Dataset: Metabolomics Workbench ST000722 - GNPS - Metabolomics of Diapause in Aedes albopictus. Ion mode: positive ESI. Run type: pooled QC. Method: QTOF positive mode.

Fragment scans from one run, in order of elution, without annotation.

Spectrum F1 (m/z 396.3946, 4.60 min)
59.062:92 118.123:6 295.189:6 338.328:5 338.347:7 379.308:8 379.345:7 396.396:100

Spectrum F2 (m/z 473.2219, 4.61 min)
147.020:12 147.117:4 165.031:5 210.992:4 229.001:5 305.034:5 361.096:13 417.159:100 473.221:47

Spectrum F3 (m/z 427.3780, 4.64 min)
59.068:23 150.137:15 157.048:35 164.987:100 179.002:73 194.997:6 247.063:6 409.393:44 410.406:16

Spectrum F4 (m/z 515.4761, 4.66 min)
59.062:49 125.107:37 171.029:8 181.084:7 209.086:7 237.116:34 301.152:11 413.264:10 414.274:25 455.230:29 479.300:8 498.376:27 498.413:8 515.472:100

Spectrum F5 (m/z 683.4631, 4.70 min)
59.063:2 454.122:3 455.120:3 510.188:8 511.195:9 566.250:4 567.257:13 621.312:4 622.309:14 623.318:100 643.309:2 683.459:48

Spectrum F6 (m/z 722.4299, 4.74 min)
102.129:26 509.183:8 565.248:6 621.311:100 722.425:96

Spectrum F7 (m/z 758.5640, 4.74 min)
184.074:14 573.487:100 758.564:90

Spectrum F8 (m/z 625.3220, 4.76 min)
223.049:3 224.054:3 456.126:9 509.193:3 511.184:2 512.196:6 513.190:12 565.243:16 565.278:3 567.250:2 568.235:3 569.251:8 569.277:3 625.321:100

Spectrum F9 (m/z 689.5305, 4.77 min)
69.047:5 86.098:4 184.073:100 185.089:3 488.454:4 548.475:10 548.534:3 574.485:4 627.330:3 629.297:5 629.333:23 643.260:3 671.498:10 671.532:4

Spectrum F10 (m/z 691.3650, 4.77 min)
71.062:17 184.072:3 186.080:1 282.271:1 301.137:3 413.267:9 550.491:5 550.514:1 576.518:2 689.143:1 691.362:100

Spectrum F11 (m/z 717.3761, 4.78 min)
96.923:1 97.076:36 184.074:13 467.363:2 554.439:2 576.470:1 576.505:22 576.542:2 602.510:2 621.317:2 659.264:3 700.545:2 715.070:3 717.376:100

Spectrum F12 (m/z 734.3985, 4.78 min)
114.091:6 184.072:5 509.178:4 509.197:2 548.466:3 549.471:9 549.497:5 565.242:4 575.505:5 593.519:5 621.308:100 676.522:2 716.520:2 734.394:79

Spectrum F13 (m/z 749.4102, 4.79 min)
87.056:13 127.087:2 129.073:2 129.102:52 184.075:3 549.481:2 566.444:2 621.308:4 622.295:2 643.295:34 691.427:2 696.236:3 719.294:3 749.402:100

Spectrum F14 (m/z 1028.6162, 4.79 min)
391.284:3 509.186:4 565.247:7 621.309:100 638.336:49 1028.610:23

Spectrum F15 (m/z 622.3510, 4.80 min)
223.052:17 224.056:9 271.205:8 272.210:11 279.115:14 280.118:12 335.177:13 336.181:16 453.123:17 454.126:28 509.185:37 510.189:100 565.247:14 566.251:81

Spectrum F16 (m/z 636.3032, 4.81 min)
265.099:9 281.099:10 337.159:16 413.280:5 493.418:25 494.398:7 494.439:10 495.434:100 522.939:7 576.207:7 583.042:5 619.295:92 621.303:28 634.424:8

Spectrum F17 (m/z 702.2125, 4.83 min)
207.032:3 223.064:10 266.999:9 281.052:13 297.082:7 341.018:20 355.070:50 371.101:51 429.089:33 445.119:33 643.290:11 644.295:22 667.177:12 702.211:100

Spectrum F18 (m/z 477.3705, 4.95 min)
59.063:31 127.101:1 197.078:1 255.115:1 279.111:1 335.172:1 361.104:1 417.160:1 442.336:1 459.257:1 460.276:1 460.314:1 475.850:1 477.371:100

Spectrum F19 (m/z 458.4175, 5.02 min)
156.138:2 174.148:8 325.310:13 387.400:4 393.406:1 405.412:7 423.419:44 440.411:1 441.318:1 441.431:27 458.421:100

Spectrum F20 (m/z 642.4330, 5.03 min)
105.069:9 111.046:3 119.050:2 385.293:4 505.360:6 519.348:4 601.454:7 607.417:8 625.334:4 625.375:7 625.413:100 625.478:4 642.434:66

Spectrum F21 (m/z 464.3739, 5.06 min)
74.099:61 88.116:2 343.012:13 404.374:2 429.376:5 447.122:9 447.373:4 464.373:100

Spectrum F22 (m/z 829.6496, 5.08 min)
439.376:100 549.476:2 550.496:6 552.505:9 742.462:2 812.548:2 829.648:27

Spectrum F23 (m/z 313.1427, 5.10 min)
65.043:4 91.056:76 95.052:2 121.030:3 149.022:100 205.085:39 212.131:5 239.072:10 296.205:11 313.145:71

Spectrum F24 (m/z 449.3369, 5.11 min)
59.062:47 431.443:1 449.336:100

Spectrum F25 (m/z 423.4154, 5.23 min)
59.065:13 109.101:3 135.115:2 423.419:100

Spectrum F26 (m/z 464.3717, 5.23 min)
74.098:100 149.024:7 194.117:4 223.061:8 447.110:6 447.351:26 447.404:11

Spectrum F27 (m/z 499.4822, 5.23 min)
59.062:23 256.197:10 282.225:9 373.981:10 379.293:75 397.294:9 439.307:36 439.343:34 443.268:10 464.378:8 464.407:12 464.422:7 482.431:16 499.484:100

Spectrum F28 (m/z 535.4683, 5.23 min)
88.113:2 145.108:3 254.263:1 398.052:1 440.121:1 476.289:1 535.471:100

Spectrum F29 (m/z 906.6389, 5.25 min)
387.279:43 560.397:64 733.519:6 846.474:2 906.638:100

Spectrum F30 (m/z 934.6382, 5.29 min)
415.175:4 471.237:4 527.302:8 563.226:2 581.238:5 619.295:3 637.301:8 675.350:4 693.362:11 731.413:9 749.425:20 787.475:3 805.485:6 934.643:100

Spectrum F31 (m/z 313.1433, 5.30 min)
65.039:3 91.055:75 110.060:2 121.028:3 149.022:100 205.084:39 212.121:4 239.074:2 313.146:72

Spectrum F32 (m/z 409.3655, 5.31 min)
59.065:1 71.086:1 113.133:1 114.136:1 149.022:15 150.025:8 167.031:2 168.030:1 168.041:2 279.150:1 280.164:3 392.286:15 409.365:100

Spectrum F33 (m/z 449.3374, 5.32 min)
59.063:54 69.071:2 83.087:1 95.086:2 97.101:1 123.114:1 389.409:3 431.435:1 449.337:100

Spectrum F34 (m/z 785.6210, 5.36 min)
184.073:7 301.139:2 395.311:2 395.350:5 413.268:48 507.439:100 600.508:33 602.494:2 683.241:3 683.274:8

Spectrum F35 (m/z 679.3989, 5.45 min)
59.063:32 184.073:100 185.075:18 621.352:14 662.456:4

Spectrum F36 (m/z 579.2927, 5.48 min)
301.142:100 579.288:18

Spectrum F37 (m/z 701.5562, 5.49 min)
59.062:2 184.073:26 311.223:1 496.437:1 517.421:2 518.429:3 642.406:1 642.428:3 642.471:1 643.278:2 666.543:2 683.546:2 684.534:1 701.549:100

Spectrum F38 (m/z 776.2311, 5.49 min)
223.063:7 266.999:6 281.052:17 297.081:7 341.018:15 355.071:41 371.102:48 429.090:23 445.121:27 503.107:19 519.141:8 717.447:5 741.195:23 776.234:100

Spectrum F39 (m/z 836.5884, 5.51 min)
184.072:11 651.537:6 776.507:3 778.538:100 836.581:17

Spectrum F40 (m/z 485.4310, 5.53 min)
59.062:31 83.094:2 88.111:3 264.274:2 449.423:3 449.446:4 467.429:3 467.454:9 468.369:2 485.432:100

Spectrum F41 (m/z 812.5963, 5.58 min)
184.073:9 625.518:7 626.521:11 627.522:75 668.437:2 727.504:11 754.536:100

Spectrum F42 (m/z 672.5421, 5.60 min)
208.207:28 284.295:6 462.459:5 474.459:16 476.470:3 492.480:42 510.481:5 547.035:4 577.061:2 654.526:100 655.501:5 672.535:59

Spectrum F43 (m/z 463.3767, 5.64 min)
107.086:4 165.089:100 193.088:22 193.110:10 211.089:22 211.108:3 268.014:4 338.342:57 445.440:10 446.112:5

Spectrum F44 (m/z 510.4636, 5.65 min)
59.063:23 149.022:1 182.117:1 223.086:2 237.246:1 369.335:2 452.413:6 469.315:5 475.477:1 492.470:5 493.384:2 493.404:6 493.451:5 510.459:100

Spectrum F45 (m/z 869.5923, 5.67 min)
86.072:19 569.444:8 592.556:2 601.513:3 730.539:17 730.559:2 731.541:12 752.543:6 753.560:2 754.531:2 780.540:5 811.604:3 852.602:3 869.583:100

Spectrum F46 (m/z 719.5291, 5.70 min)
184.073:27 185.074:7 206.190:14 264.196:4 542.494:3 547.460:3 548.487:2 560.504:100 578.518:41 578.554:2 604.567:2 658.501:5 701.523:39

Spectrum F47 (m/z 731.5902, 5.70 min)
86.097:4 125.000:10 184.073:100 184.961:3 185.075:42 476.314:2 477.316:3 494.324:3 495.327:5 548.474:2 729.214:14

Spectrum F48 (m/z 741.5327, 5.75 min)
184.073:19 476.311:4 547.474:4 551.499:3 552.508:22 569.454:11 600.499:3 693.446:15 724.520:2 730.537:100 731.542:10 741.530:25

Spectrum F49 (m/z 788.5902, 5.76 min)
184.074:13 603.529:3 730.539:100 788.593:22

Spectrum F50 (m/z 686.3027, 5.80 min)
149.024:32 167.034:8 205.087:9 261.152:3 267.001:5 279.160:38 281.052:5 355.070:26 371.102:23 391.285:100 408.310:5 429.089:6 545.456:11 669.473:12

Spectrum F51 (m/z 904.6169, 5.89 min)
341.305:5 627.535:100 730.541:4 887.562:19

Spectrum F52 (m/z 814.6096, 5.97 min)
184.073:11 629.538:4 756.554:100 814.605:23

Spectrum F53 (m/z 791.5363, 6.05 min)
369.352:7 370.355:7 404.390:3 405.389:3 604.542:4 605.541:3 606.544:12 648.507:6 649.511:6 650.510:34 733.553:4 778.534:3 779.540:2 791.537:100

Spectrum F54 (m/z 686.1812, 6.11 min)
149.023:10 205.086:6 207.031:5 223.065:12 267.001:6 279.158:18 281.050:24 297.084:13 355.070:69 371.100:39 373.087:6 391.281:31 429.095:11 686.183:100

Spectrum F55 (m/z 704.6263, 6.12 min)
86.097:2 125.000:5 184.072:100 185.075:37 686.565:11 702.326:5

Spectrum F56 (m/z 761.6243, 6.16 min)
184.072:36 185.075:3 575.502:3 576.508:28 701.477:2 703.575:100

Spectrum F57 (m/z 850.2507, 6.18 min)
223.063:4 266.999:4 281.052:11 297.082:5 341.019:12 355.071:43 371.103:36 429.089:18 445.121:22 503.109:7 519.140:5 577.127:3 815.215:22 850.253:100

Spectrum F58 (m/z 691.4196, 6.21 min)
301.141:8 413.266:27 549.487:9 550.491:100 691.422:7

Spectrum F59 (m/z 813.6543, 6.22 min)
301.139:3 341.307:5 342.306:4 413.267:100 423.379:10 534.425:3 535.428:5 627.532:7 628.536:94 813.654:52

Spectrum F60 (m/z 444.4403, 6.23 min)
69.072:7 85.105:4 111.116:9 125.136:8 139.108:8 185.117:26 297.242:19 315.253:6 409.387:10 409.408:10 427.373:41 427.410:100 427.453:6 444.437:48
